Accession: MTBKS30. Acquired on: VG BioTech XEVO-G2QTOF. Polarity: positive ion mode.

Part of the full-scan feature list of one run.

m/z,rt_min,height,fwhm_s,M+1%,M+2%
110.021,7.58,2.8e2,4,-,-
94.043,7.58,2.7e2,2,-,-
167.143,7.58,1.3e2,3,-,-
163.145,7.58,1.2e2,2,-,-
184.989,7.59,3.9e2,7,-,-
149.931,7.59,1.9e2,5,-,-
128.951,7.59,1.7e2,3,-,-
158.987,7.59,1.5e2,1,-,-
223.992,7.59,1.5e2,3,-,-
102.034,7.59,1.3e2,3,-,-
130.007,7.59,2.3e2,5,-,-
139.991,7.60,2.3e2,4,-,-
171.148,7.60,1.7e2,4,-,-
177.052,7.60,1.3e2,1,-,-
580.342,7.60,1.2e2,3,-,-
188.959,7.60,1.9e2,1,-,-
251.202,7.61,1.6e2,1,-,-
169.972,7.61,1.4e2,2,-,-
190.957,7.62,1.7e2,1,-,-
147.931,7.62,1.6e2,4,-,-
449.108,7.62,1.4e2,3,-,-
171.144,7.62,1.4e2,3,-,-
186.955,7.62,1.4e2,3,-,-
153.126,7.62,1.8e2,2,-,-
184.980,7.62,1.8e2,3,-,-
199.174,7.62,1.5e2,2,-,-
223.982,7.63,1.3e2,3,-,-
158.963,7.63,4.4e2,1,-,-
185.153,7.63,1.4e2,3,-,-
674.374,7.63,1.2e2,2,-,-
213.177,7.64,1.2e2,3,-,-
149.929,7.65,1.8e2,2,-,-
186.982,7.65,1.7e2,3,-,-
169.980,7.65,1.7e2,2,-,-
141.981,7.65,1.8e2,7,-,-
156.989,7.66,2.0e2,5,-,-
89.507,7.66,1.2e2,3,-,-
449.097,7.66,1.2e2,1,-,-
223.994,7.66,1.3e2,2,-,-
143.038,7.66,1.2e2,2,-,-
139.986,7.67,3.9e2,1,-,-
269.210,7.67,2.2e2,4,-,-
186.985,7.67,1.6e2,1,-,-
111.522,7.67,4.0e2,2,-,-
197.153,7.67,1.5e2,2,-,-
179.107,7.67,1.4e2,2,-,-
113.017,7.67,3.0e2,2,-,-
112.520,7.67,2.8e2,2,-,-
102.010,7.67,1.3e2,2,-,-
161.132,7.67,1.3e2,2,-,-
156.993,7.68,1.2e2,2,-,-
90.505,7.68,2.7e2,9,-,-
251.203,7.68,2.0e2,5,-,-
188.953,7.68,1.4e2,1,-,-
186.981,7.69,2.6e2,2,-,-
153.129,7.69,2.1e2,3,-,-
449.111,7.69,2.0e2,3,-,-
172.171,7.71,2.5e2,5,-,-
141.982,7.71,1.6e2,7,-,-
651.140,7.71,1.3e2,5,-,-
345.597,7.72,3.3e2,5,-,-
556.256,7.72,3.2e2,6,-,-
305.068,7.72,1.3e2,6,-,-
295.226,7.75,2.2e2,4,-,-
303.579,7.75,1.6e2,4,-,-
1039.397,7.75,1.5e2,4,-,-
455.276,7.76,1.7e2,5,-,-
197.155,7.76,1.2e2,9,-,-
111.518,7.77,2.5e2,7,-,-
199.170,7.77,1.9e2,6,-,-
140.996,7.77,1.7e2,6,-,-
148.060,7.77,1.6e2,6,-,-
113.017,7.77,1.8e2,6,-,-
181.157,7.77,1.2e2,6,-,-
163.039,7.78,3.3e2,4,-,-
186.954,7.78,1.5e2,7,-,-
195.993,7.78,1.4e2,4,-,-
355.104,7.78,1.3e2,6,-,-
251.198,7.79,2.6e2,5,-,-
326.582,7.79,1.4e2,3,-,-
182.961,7.80,1.5e2,3,-,-
199.165,7.81,1.7e2,3,-,-
308.114,7.81,1.3e2,2,-,-
213.186,7.81,1.6e2,3,-,-
169.974,7.82,1.4e2,4,-,-
186.982,7.82,2.0e2,1,-,-
181.161,7.82,1.8e2,2,-,-
253.219,7.83,1.5e2,4,-,-
111.522,7.84,3.9e2,10,-,-
90.504,7.84,2.9e2,3,-,-
149.929,7.84,2.2e2,2,-,-
169.979,7.84,1.6e2,2,-,-
140.999,7.84,1.3e2,4,-,-
449.114,7.84,1.7e2,4,-,-
307.175,7.84,1.2e2,2,-,-
269.212,7.85,3.6e2,5,-,-
190.956,7.85,2.1e2,4,-,-
130.050,7.85,1.4e2,6,-,-
186.987,7.86,1.8e2,1,-,-
153.129,7.86,1.4e2,1,-,-
141.986,7.86,1.4e2,5,-,-
184.982,7.87,3.9e2,3,-,-
318.300,7.87,2.6e2,4,-,-
149.932,7.87,1.6e2,6,-,-
281.256,7.87,1.4e2,5,-,-
158.003,7.87,3.0e2,12,-,-
131.535,7.87,1.7e2,3,-,-
227.197,7.88,1.5e2,4,-,-
295.221,7.88,1.3e2,5,-,-
186.982,7.90,2.7e2,5,-,-
130.006,7.90,2.3e2,3,-,-
112.518,7.90,2.3e2,4,-,-
251.204,7.90,1.6e2,4,-,-
89.506,7.90,1.6e2,3,-,-
141.981,7.90,2.2e2,2,-,-
94.045,7.90,2.1e2,4,-,-
223.990,7.90,1.7e2,3,-,-
178.990,7.90,1.2e2,4,-,-
111.517,7.91,1.3e2,5,-,-
284.914,7.91,1.3e2,3,-,-
251.201,7.91,1.7e2,2,-,-
295.227,7.91,1.5e2,6,-,-
131.533,7.92,1.5e2,4,-,-
90.506,7.92,4.1e2,5,-,-
140.997,7.93,1.4e2,2,-,-
141.982,7.93,1.9e2,2,-,-
188.958,7.94,1.8e2,7,-,-
181.156,7.94,1.8e2,5,-,-
195.996,7.94,1.3e2,3,-,-
130.967,7.94,1.3e2,1,-,-
158.964,7.95,2.2e2,1,-,-
511.202,7.95,2.1e2,4,-,-
139.988,7.95,3.3e2,14,-,-
156.989,7.95,2.3e2,2,-,-
171.992,7.96,1.5e2,1,-,-
449.112,7.96,1.4e2,4,-,-
142.120,7.96,1.3e2,2,-,-
147.932,7.96,1.5e2,4,-,-
112.518,7.97,2.4e2,4,-,-
223.987,7.97,2.2e2,7,-,-
355.102,7.98,1.7e2,3,-,-
165.981,7.98,1.2e2,2,-,-
511.192,7.98,1.4e2,4,-,-
156.991,7.98,2.2e2,4,-,-
113.016,7.99,2.1e2,5,-,-
182.963,7.99,1.2e2,5,-,-
281.249,7.99,3.9e2,3,-,-
293.209,7.99,1.3e2,1,-,-
102.012,7.99,1.3e2,2,-,-
169.976,8.00,1.7e2,4,-,-
147.928,8.00,1.9e2,2,-,-
102.033,8.00,1.5e2,1,-,-
94.045,8.00,1.4e2,1,-,-
111.522,8.01,3.2e2,5,-,-
213.181,8.01,2.0e2,2,-,-
163.035,8.01,3.1e2,3,-,-
91.509,8.01,1.3e2,1,-,-
199.171,8.02,1.9e2,8,-,-
182.986,8.02,1.7e2,1,-,-
213.187,8.02,1.6e2,2,-,-
130.051,8.02,1.5e2,2,-,-
109.523,8.02,1.2e2,2,-,-
251.202,8.03,1.6e2,2,-,-
114.017,8.03,1.3e2,2,-,-
185.154,8.03,1.2e2,2,-,-
227.202,8.03,1.8e2,3,-,-
293.209,8.03,1.7e2,1,-,-
102.034,8.03,1.3e2,4,-,-
223.991,8.04,2.5e2,1,-,-
141.984,8.04,2.4e2,1,-,-
188.959,8.04,2.0e2,3,-,-
140.994,8.04,1.7e2,1,-,-
178.994,8.04,1.5e2,5,-,-
182.979,8.04,1.4e2,1,-,-
195.992,8.04,1.7e2,8,-,-
171.148,8.04,1.6e2,4,-,-
112.518,8.04,2.0e2,3,-,-
295.224,8.04,1.7e2,3,-,-
213.180,8.04,1.7e2,3,-,-
449.105,8.04,1.4e2,6,-,-
163.044,8.04,1.3e2,3,-,-
186.956,8.05,1.8e2,5,-,-
151.035,8.05,1.4e2,3,-,-
171.992,8.05,1.3e2,3,-,-
91.503,8.05,1.9e2,5,-,-
357.310,8.05,1.6e2,2,-,-
112.520,8.08,1.8e2,3,-,-
94.044,8.08,1.2e2,4,-,-
110.020,8.08,2.1e2,5,-,-
90.505,8.08,3.7e2,5,-,-
149.930,8.08,1.7e2,3,-,-
139.993,8.09,2.0e2,1,-,-
129.128,8.09,2.4e2,5,-,-
147.931,8.09,1.9e2,5,-,-
186.983,8.10,2.2e2,6,-,-
156.988,8.10,2.4e2,1,-,-
113.015,8.10,2.2e2,7,-,-
279.226,8.10,1.5e2,4,-,-
129.125,8.11,3.1e2,3,-,-
140.996,8.11,1.8e2,3,-,-
251.202,8.11,1.8e2,3,-,-
153.127,8.11,1.7e2,3,-,-
149.933,8.11,1.5e2,2,-,-
130.966,8.13,1.6e2,2,-,-
188.957,8.13,1.9e2,2,-,-
223.993,8.13,1.4e2,1,-,-
148.061,8.13,1.7e2,3,-,-
387.192,8.13,1.5e2,2,-,-
163.038,8.14,2.9e2,4,-,-
110.021,8.15,2.8e2,5,-,-
130.003,8.15,1.4e2,2,-,-
156.993,8.15,1.7e2,2,-,-
195.991,8.15,1.2e2,1,-,-
186.981,8.16,2.4e2,3,-,-
213.183,8.16,1.3e2,1,-,-
149.935,8.16,1.7e2,1,-,-
102.033,8.16,1.3e2,4,-,-
158.964,8.17,2.2e2,3,-,-
163.036,8.17,1.8e2,2,-,-
297.240,8.17,1.5e2,2,-,-
90.505,8.17,3.9e2,9,-,-
169.981,8.17,2.1e2,1,-,-
281.248,8.18,3.8e2,6,19,-
130.007,8.18,1.7e2,2,-,-
130.049,8.18,1.4e2,2,-,-
158.002,8.18,3.5e2,8,-,-
251.196,8.18,1.3e2,2,-,-
188.959,8.18,2.7e2,2,-,-
156.989,8.18,2.0e2,3,-,-
112.517,8.18,1.8e2,3,-,-
140.995,8.18,1.5e2,10,-,-
101.071,8.18,1.3e2,5,-,-
188.955,8.19,1.8e2,2,-,-
295.222,8.19,1.7e2,1,-,-
147.928,8.19,1.7e2,1,-,-
185.158,8.19,1.5e2,3,-,-
148.059,8.19,1.3e2,3,-,-
163.039,8.20,3.0e2,5,-,-
142.124,8.20,1.4e2,2,-,-
186.977,8.20,1.9e2,3,-,-
182.982,8.20,1.6e2,2,-,-
279.228,8.20,2.1e2,5,-,-
182.965,8.20,1.4e2,4,-,-
195.993,8.21,1.8e2,5,-,-
142.990,8.21,1.6e2,3,-,-
141.985,8.21,2.6e2,1,-,-
148.064,8.21,1.5e2,4,-,-
449.111,8.21,1.4e2,1,-,-
139.990,8.22,4.2e2,3,-,-
295.229,8.22,1.5e2,7,-,-
130.007,8.22,1.3e2,3,-,-
149.931,8.22,1.9e2,3,-,-
153.131,8.22,1.3e2,3,-,-
130.010,8.25,2.5e2,3,-,-
190.959,8.25,2.8e2,4,-,-
251.202,8.25,2.2e2,3,-,-
156.990,8.25,2.0e2,4,-,-
171.148,8.26,1.7e2,5,-,-
251.198,8.26,1.7e2,2,-,-
113.016,8.26,2.3e2,3,-,-
227.201,8.26,2.0e2,4,-,-
297.240,8.26,2.0e2,6,-,-
149.929,8.26,1.5e2,1,-,-
211.171,8.26,1.4e2,3,-,-
94.044,8.26,1.4e2,7,-,-
213.183,8.27,3.0e2,1,-,-
188.958,8.27,1.6e2,2,-,-
130.048,8.27,1.9e2,6,-,-
449.106,8.27,1.6e2,2,-,-
131.531,8.27,1.2e2,6,-,-
223.989,8.28,2.2e2,8,-,-
279.231,8.28,1.6e2,2,-,-
131.535,8.28,1.9e2,2,-,-
158.000,8.29,2.1e2,2,-,-
91.503,8.29,1.9e2,7,-,-
281.257,8.29,1.2e2,4,-,-
213.185,8.29,1.6e2,2,-,-
269.212,8.29,1.3e2,2,-,-
147.931,8.30,1.9e2,5,-,-
239.199,8.30,1.3e2,2,-,-
355.106,8.30,1.2e2,3,-,-
169.975,8.30,2.1e2,2,-,-
188.955,8.30,1.7e2,4,-,-
85.075,8.31,1.2e2,1,-,-
143.959,8.31,1.2e2,2,-,-
186.986,8.32,1.9e2,5,-,-
190.955,8.32,2.0e2,1,-,-
139.991,8.32,2.0e2,3,-,-
149.931,8.32,1.7e2,2,-,-
151.035,8.32,1.2e2,4,-,-
153.129,8.33,1.3e2,2,-,-
199.169,8.33,2.9e2,2,25,-
279.231,8.33,2.7e2,6,-,-
111.117,8.33,1.9e2,4,-,-
199.163,8.33,1.5e2,3,-,-
156.993,8.33,1.4e2,2,-,-
269.215,8.33,1.3e2,1,-,-
223.993,8.35,1.5e2,2,-,-
297.240,8.35,1.9e2,2,-,-
131.532,8.35,1.4e2,4,-,-
449.102,8.36,1.8e2,2,-,-
141.983,8.36,1.8e2,4,-,-
182.963,8.36,1.3e2,1,-,-
157.999,8.37,1.5e2,2,-,-
140.997,8.37,1.2e2,3,-,-
211.172,8.37,1.2e2,1,-,-
147.932,8.37,2.3e2,3,-,-
335.202,8.38,2.3e2,1,-,-
91.505,8.38,1.6e2,9,-,-
163.039,8.38,2.8e2,4,-,-
113.016,8.38,2.2e2,5,-,-
251.204,8.38,1.6e2,1,-,-
284.912,8.38,1.3e2,6,-,-
130.049,8.38,2.0e2,8,-,-
211.165,8.38,1.3e2,3,-,-
169.978,8.39,2.2e2,3,-,-
195.992,8.39,1.4e2,3,-,-
151.034,8.39,1.3e2,3,-,-
353.268,8.39,3.0e2,4,-,-
223.989,8.39,1.9e2,4,-,-
182.984,8.42,4.5e2,3,-,-
89.506,8.42,3.2e2,3,-,-
154.988,8.42,2.8e2,2,-,-
130.965,8.42,2.3e2,3,-,-
188.958,8.42,2.0e2,4,-,-
98.512,8.42,1.9e2,4,-,-
109.521,8.42,1.5e2,3,-,-
114.017,8.42,1.5e2,3,-,-
186.987,8.42,1.4e2,2,-,-
182.959,8.42,1.2e2,3,-,-
111.522,8.42,3.9e2,4,-,-
147.928,8.42,1.4e2,6,-,-
165.984,8.43,1.2e2,3,-,-
281.248,8.43,2.9e2,6,-,-
223.985,8.43,3.3e2,2,-,-
279.240,8.43,1.8e2,3,-,-
141.979,8.43,1.3e2,4,-,-
186.978,8.44,2.0e2,2,-,-
227.203,8.44,1.5e2,2,-,-
195.175,8.44,1.3e2,5,-,-
188.962,8.44,1.9e2,2,-,-
131.533,8.44,1.4e2,4,-,-
90.508,8.45,2.8e2,4,-,-
153.130,8.45,1.3e2,1,-,-
158.964,8.45,2.0e2,1,-,-
190.959,8.45,1.8e2,4,-,-
342.296,8.45,1.3e2,2,-,-
163.039,8.46,2.6e2,3,-,-
449.111,8.46,1.8e2,1,-,-
149.930,8.46,1.8e2,4,-,-
148.062,8.46,1.7e2,7,-,-
279.224,8.46,1.6e2,3,-,-
142.122,8.46,1.4e2,1,-,-
101.069,8.47,1.2e2,2,-,-
476.277,8.47,1.9e2,2,-,-
297.238,8.47,1.7e2,2,-,-
130.005,8.47,1.3e2,3,-,-
279.230,8.48,3.4e2,2,-,-
186.958,8.48,1.9e2,2,-,-
91.503,8.48,1.6e2,1,-,-
113.020,8.48,1.3e2,3,-,-
139.987,8.49,3.7e2,5,-,-
156.988,8.49,1.8e2,2,-,-
130.008,8.49,1.5e2,3,-,-
186.981,8.49,2.5e2,4,-,-
140.996,8.49,1.2e2,4,-,-
227.199,8.50,1.8e2,1,-,-
130.964,8.50,1.4e2,2,-,-
158.985,8.50,1.3e2,2,-,-
195.999,8.50,1.8e2,3,-,-
142.122,8.50,1.3e2,2,-,-
112.519,8.51,2.5e2,6,-,-
213.148,8.51,2.0e2,3,-,-
113.017,8.52,3.7e2,3,-,-
181.122,8.52,2.3e2,7,-,-
476.283,8.52,1.3e2,1,-,-
110.015,8.52,1.7e2,1,-,-
169.976,8.52,1.5e2,3,-,-
91.503,8.52,1.9e2,4,-,-
297.244,8.53,2.3e2,4,-,-
163.040,8.53,2.3e2,2,-,-
149.932,8.53,2.0e2,2,-,-
140.996,8.53,2.7e2,2,-,-
115.965,8.53,1.6e2,1,-,-
165.983,8.53,1.4e2,5,-,-
223.985,8.54,1.9e2,2,-,-
130.966,8.54,1.4e2,2,-,-
295.227,8.54,1.9e2,2,-,-
519.335,8.54,1.4e2,1,-,-
188.959,8.55,1.8e2,8,-,-
281.250,8.55,4.2e2,5,-,-
141.984,8.56,2.0e2,3,-,-
195.990,8.56,1.4e2,3,-,-
177.161,8.56,1.7e2,3,-,-
148.060,8.56,1.6e2,5,-,-
169.978,8.56,1.4e2,4,-,-
190.957,8.57,2.0e2,2,-,-
147.932,8.59,2.3e2,3,-,-
279.236,8.60,2.3e2,4,-,-
227.200,8.60,1.6e2,3,-,-
